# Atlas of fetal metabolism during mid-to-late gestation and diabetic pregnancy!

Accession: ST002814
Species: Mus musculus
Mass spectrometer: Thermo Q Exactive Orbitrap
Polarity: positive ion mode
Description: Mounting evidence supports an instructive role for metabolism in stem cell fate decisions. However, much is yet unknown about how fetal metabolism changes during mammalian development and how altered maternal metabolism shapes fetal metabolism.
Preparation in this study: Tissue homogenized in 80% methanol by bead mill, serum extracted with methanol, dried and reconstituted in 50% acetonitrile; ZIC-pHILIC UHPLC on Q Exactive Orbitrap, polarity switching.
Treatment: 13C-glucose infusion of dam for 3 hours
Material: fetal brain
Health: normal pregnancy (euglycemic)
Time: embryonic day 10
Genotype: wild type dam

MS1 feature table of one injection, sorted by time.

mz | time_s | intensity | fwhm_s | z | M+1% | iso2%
360.827 | 1194 | 5.0e3 | 14 | - | - | -
193.143 | 1194 | 4.4e3 | 32 | - | - | -
218.890 | 1198 | 3.7e4 | 25 | 1 | 15 | 36
196.877 | 1198 | 1.4e4 | 32 | - | - | -
200.934 | 1198 | 9.7e3 | 29 | - | - | -
316.866 | 1198 | 7.6e3 | 18 | - | - | -
212.940 | 1198 | 7.3e3 | 36 | - | - | -
306.857 | 1198 | 7.0e3 | 21 | - | - | -
406.799 | 1198 | 7.0e3 | 14 | - | - | -
372.861 | 1198 | 6.6e3 | 14 | - | - | -
260.881 | 1198 | 5.7e3 | 14 | - | - | -
101.071 | 1198 | 5.6e3 | 155 | - | - | -
461.136 | 1198 | 5.5e3 | 22 | - | - | -
216.122 | 1198 | 5.1e3 | 96 | - | - | -
294.884 | 1198 | 5.1e3 | 18 | - | - | -
142.026 | 1201 | 2.4e4 | 60 | - | - | -
258.883 | 1201 | 2.1e4 | 25 | - | - | -
272.031 | 1201 | 2.0e4 | 39 | - | - | -
234.869 | 1201 | 2.0e4 | 25 | - | - | -
222.916 | 1201 | 1.7e4 | 32 | - | - | -
212.074 | 1201 | 1.4e4 | 60 | - | - | -
300.840 | 1201 | 1.3e4 | 32 | - | - | -
212.117 | 1201 | 1.2e4 | 25 | - | - | -
211.956 | 1201 | 1.2e4 | 35 | - | - | -
212.053 | 1201 | 1.1e4 | 28 | - | - | -
394.844 | 1201 | 1.0e4 | 32 | - | - | -
350.846 | 1201 | 8.2e3 | 18 | - | - | -
356.013 | 1201 | 5.5e3 | 18 | - | - | -
218.041 | 1201 | 5.4e3 | 29 | - | - | -
186.917 | 1201 | 5.4e3 | 18 | - | - | -
236.111 | 1201 | 4.2e3 | 25 | - | - | -
184.919 | 1205 | 6.6e4 | 36 | - | - | -
202.917 | 1205 | 4.2e4 | 32 | 1 | 13 | 22
212.057 | 1205 | 3.5e4 | 25 | - | - | -
136.946 | 1205 | 2.6e4 | 46 | - | - | -
178.902 | 1205 | 2.1e4 | 39 | - | - | -
158.921 | 1205 | 1.5e4 | 39 | - | - | -
289.932 | 1205 | 1.3e4 | 46 | - | - | -
234.922 | 1205 | 1.2e4 | 29 | - | - | -
219.928 | 1205 | 1.1e4 | 39 | - | - | -
212.137 | 1205 | 1.1e4 | 18 | - | - | -
235.956 | 1205 | 1.0e4 | 36 | - | - | -
356.888 | 1205 | 9.8e3 | 46 | - | - | -
228.006 | 1205 | 9.0e3 | 36 | - | - | -
290.916 | 1205 | 8.1e3 | 39 | - | - | -
266.906 | 1205 | 6.8e3 | 25 | - | - | -
244.924 | 1205 | 6.2e3 | 29 | - | - | -
113.059 | 1205 | 5.3e3 | 193 | - | - | -
241.084 | 1205 | 5.3e3 | 67 | - | - | -
152.923 | 1205 | 5.1e3 | 15 | - | - | -
214.934 | 1205 | 5.0e3 | 14 | - | - | -
228.909 | 1205 | 4.9e3 | 15 | - | - | -
330.200 | 1205 | 4.0e3 | 32 | - | - | -
209.068 | 1208 | 7.2e4 | 81 | 1 | 9 | 8
218.895 | 1208 | 2.7e4 | 50 | - | - | -
242.909 | 1208 | 2.0e4 | 36 | - | - | -
180.903 | 1208 | 1.5e4 | 39 | - | - | -
250.890 | 1208 | 1.5e4 | 35 | - | - | -
312.898 | 1208 | 1.2e4 | 36 | - | - | -
284.866 | 1208 | 1.2e4 | 43 | - | - | -
308.880 | 1208 | 9.4e3 | 35 | - | - | -
312.890 | 1208 | 7.9e3 | 43 | - | - | -
500.867 | 1208 | 6.5e3 | 14 | - | - | -
434.865 | 1208 | 6.0e3 | 39 | - | - | -
312.024 | 1208 | 5.8e3 | 18 | - | - | -
112.075 | 1208 | 5.5e3 | 60 | - | - | -
280.906 | 1208 | 5.2e3 | 15 | - | - | -
188.024 | 1208 | 4.4e3 | 46 | - | - | -
118.082 | 1208 | 3.9e3 | 29 | - | - | -
380.189 | 1212 | 1.4e4 | 207 | - | - | -
378.871 | 1212 | 1.1e4 | 64 | - | - | -
390.875 | 1212 | 8.2e3 | 78 | - | - | -
367.909 | 1212 | 5.4e3 | 32 | - | - | -
138.943 | 1212 | 5.0e3 | 25 | - | - | -
154.990 | 1215 | 5.6e3 | 67 | - | - | -
118.100 | 1215 | 5.5e3 | 35 | - | - | -
277.198 | 1215 | 4.8e3 | 35 | - | - | -
212.133 | 1222 | 1.6e4 | 36 | - | - | -
175.118 | 1222 | 9.0e3 | 251 | - | - | -
133.097 | 1222 | 8.2e3 | 217 | - | - | -
438.836 | 1222 | 7.3e3 | 71 | - | - | -
144.042 | 1222 | 6.2e3 | 173 | - | - | -
340.039 | 1222 | 6.1e3 | 88 | - | - | -
296.916 | 1222 | 5.9e3 | 43 | - | - | -
223.049 | 1222 | 4.9e3 | 32 | - | - | -
127.075 | 1222 | 4.7e3 | 148 | - | - | -
288.194 | 1222 | 4.7e3 | 36 | - | - | -
137.024 | 1222 | 4.6e3 | 89 | - | - | -
189.122 | 1226 | 4.6e3 | 21 | - | - | -
128.953 | 1230 | 9.1e4 | 185 | - | - | -
140.971 | 1230 | 3.2e4 | 162 | - | - | -
212.114 | 1233 | 1.9e4 | 11 | - | - | -
164.929 | 1233 | 1.8e4 | 175 | - | - | -
220.924 | 1233 | 5.6e3 | 137 | - | - | -
331.000 | 1233 | 4.5e3 | 39 | - | - | -
212.176 | 1236 | 2.4e4 | 32 | - | - | -
234.917 | 1236 | 1.0e4 | 130 | - | - | -
406.885 | 1236 | 8.0e3 | 155 | - | - | -
89.071 | 1236 | 5.2e3 | 204 | - | - | -
296.924 | 1240 | 2.5e4 | 172 | - | - | -
